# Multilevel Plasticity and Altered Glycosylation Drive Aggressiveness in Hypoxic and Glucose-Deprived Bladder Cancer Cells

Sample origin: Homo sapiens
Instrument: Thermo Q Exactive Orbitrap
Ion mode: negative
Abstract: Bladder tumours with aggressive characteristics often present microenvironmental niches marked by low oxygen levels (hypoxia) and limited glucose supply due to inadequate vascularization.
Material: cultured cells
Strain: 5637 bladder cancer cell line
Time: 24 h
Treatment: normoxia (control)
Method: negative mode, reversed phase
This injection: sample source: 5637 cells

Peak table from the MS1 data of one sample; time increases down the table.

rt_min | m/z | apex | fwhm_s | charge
2.31 | 190.9354 | 7.2e4 | 24 | -
2.31 | 138.8595 | 6.0e4 | 9 | -
2.31 | 378.8466 | 5.8e4 | 12 | -
2.34 | 289.0729 | 4.2e5 | 5 | -
2.34 | 467.8361 | 6.3e4 | 17 | -
2.34 | 270.9130 | 5.6e4 | 12 | -
2.34 | 146.0242 | 5.6e4 | 5 | -
2.36 | 214.8913 | 1.2e5 | 7 | -
2.36 | 174.9635 | 8.7e4 | 16 | -
2.36 | 326.8435 | 7.1e4 | 32 | -
2.38 | 145.0864 | 2.7e5 | 12 | -
2.38 | 157.0501 | 1.0e5 | 20 | -
2.38 | 246.9268 | 5.9e4 | 13 | -
2.38 | 360.8414 | 5.7e4 | 9 | -
2.40 | 134.0604 | 3.6e5 | 5 | -
2.40 | 308.0100 | 1.9e5 | 5 | -
2.40 | 84.9896 | 1.7e5 | 38 | -
2.40 | 137.0237 | 1.5e5 | 101 | -
2.40 | 194.9897 | 1.3e5 | 123 | -
2.40 | 226.9133 | 8.0e4 | 20 | -
2.40 | 310.9506 | 6.7e4 | 12 | -
2.40 | 216.8855 | 6.0e4 | 9 | -
2.40 | 159.9817 | 5.6e4 | 15 | -
2.40 | 150.9761 | 5.1e4 | 13 | -
2.43 | 203.0926 | 2.5e5 | 7 | -
2.43 | 518.8338 | 5.9e4 | 17 | -
2.45 | 239.0602 | 2.4e5 | 30 | -
2.45 | 161.9329 | 7.6e4 | 68 | -
2.45 | 315.8055 | 6.8e4 | 11 | -
2.45 | 101.9240 | 6.8e4 | 28 | -
2.45 | 272.9598 | 5.7e4 | 12 | -
2.47 | 226.9704 | 9.1e4 | 30 | -
2.47 | 243.9184 | 7.7e4 | 18 | -
2.47 | 403.8332 | 6.3e4 | 24 | -
2.47 | 290.8045 | 5.9e4 | 13 | -
2.49 | 139.9775 | 6.2e4 | 13 | -
2.49 | 169.8736 | 6.0e4 | 16 | -
2.51 | 178.9701 | 1.4e5 | 42 | -
2.51 | 372.9894 | 6.8e4 | 7 | -
2.51 | 222.8995 | 6.7e4 | 16 | -
2.53 | 247.1193 | 3.2e5 | 5 | -
2.53 | 152.9039 | 9.8e4 | 32 | -
2.53 | 134.8744 | 8.0e4 | 108 | -
2.53 | 257.9548 | 7.6e4 | 34 | -
2.53 | 165.0552 | 6.6e4 | 12 | -
2.53 | 224.9512 | 6.1e4 | 8 | -
2.56 | 143.0707 | 4.2e5 | 38 | -
2.56 | 214.8910 | 1.0e5 | 16 | -
2.56 | 174.9670 | 8.1e4 | 16 | -
2.56 | 322.8920 | 7.8e4 | 34 | -
2.58 | 236.9689 | 1.4e5 | 177 | -
2.58 | 174.9629 | 9.3e4 | 35 | -
2.58 | 146.0242 | 7.0e4 | 21 | -
2.58 | 240.8302 | 5.7e4 | 9 | -
2.60 | 354.9770 | 4.1e5 | 7 | -
2.60 | 343.0263 | 2.7e5 | 7 | -
2.60 | 339.0045 | 2.6e5 | 7 | -
2.60 | 315.0314 | 1.8e5 | 7 | -
2.60 | 361.9386 | 1.5e5 | 5 | -
2.60 | 277.0338 | 1.5e5 | 5 | -
2.60 | 148.9423 | 7.0e4 | 7 | -
2.60 | 177.9662 | 6.9e4 | 25 | -
2.60 | 146.9280 | 6.6e4 | 12 | -
2.62 | 185.0818 | 2.3e5 | 12 | -
2.62 | 213.9640 | 1.2e5 | 10 | -
2.62 | 225.0808 | 1.0e5 | 5 | -
2.62 | 324.8803 | 7.4e4 | 36 | -
2.62 | 316.8253 | 7.3e4 | 36 | -
2.62 | 308.9353 | 6.4e4 | 25 | -
2.64 | 178.9698 | 1.2e5 | 30 | -
2.64 | 320.9028 | 6.8e4 | 22 | -
2.64 | 295.9169 | 6.4e4 | 13 | -
2.64 | 387.8596 | 6.1e4 | 13 | -
2.67 | 253.0759 | 2.8e5 | 8 | -
2.67 | 215.0927 | 9.0e4 | 17 | -
2.67 | 121.9059 | 6.6e4 | 39 | -
2.67 | 144.1105 | 6.2e4 | 33 | -
2.69 | 178.9914 | 1.5e5 | 37 | -
2.69 | 174.9686 | 1.2e5 | 107 | -
2.69 | 302.9799 | 8.5e4 | 26 | -
2.69 | 179.0417 | 6.6e4 | 22 | -
2.69 | 155.0709 | 6.2e4 | 21 | -
2.69 | 150.9929 | 6.1e4 | 12 | -
2.69 | 192.9496 | 5.8e4 | 7 | -
2.71 | 257.0351 | 6.1e5 | 7 | -
2.71 | 261.0567 | 4.0e5 | 5 | -
2.71 | 195.0638 | 3.9e5 | 5 | -
2.71 | 202.1085 | 2.8e5 | 7 | -
2.71 | 262.9788 | 2.3e5 | 5 | -
2.71 | 111.0806 | 1.6e5 | 5 | -
2.71 | 167.0380 | 1.0e5 | 17 | -
2.71 | 199.0975 | 9.7e4 | 55 | -
2.71 | 230.9965 | 6.7e4 | 12 | -
2.71 | 124.8849 | 6.6e4 | 8 | -
2.73 | 441.1894 | 4.4e5 | 7 | -
2.75 | 240.8795 | 2.9e5 | 182 | -
2.75 | 179.0346 | 1.7e5 | 14 | -
2.75 | 208.0981 | 7.2e4 | 34 | -
2.75 | 212.9583 | 6.3e4 | 8 | -
2.75 | 182.9668 | 6.2e4 | 28 | -
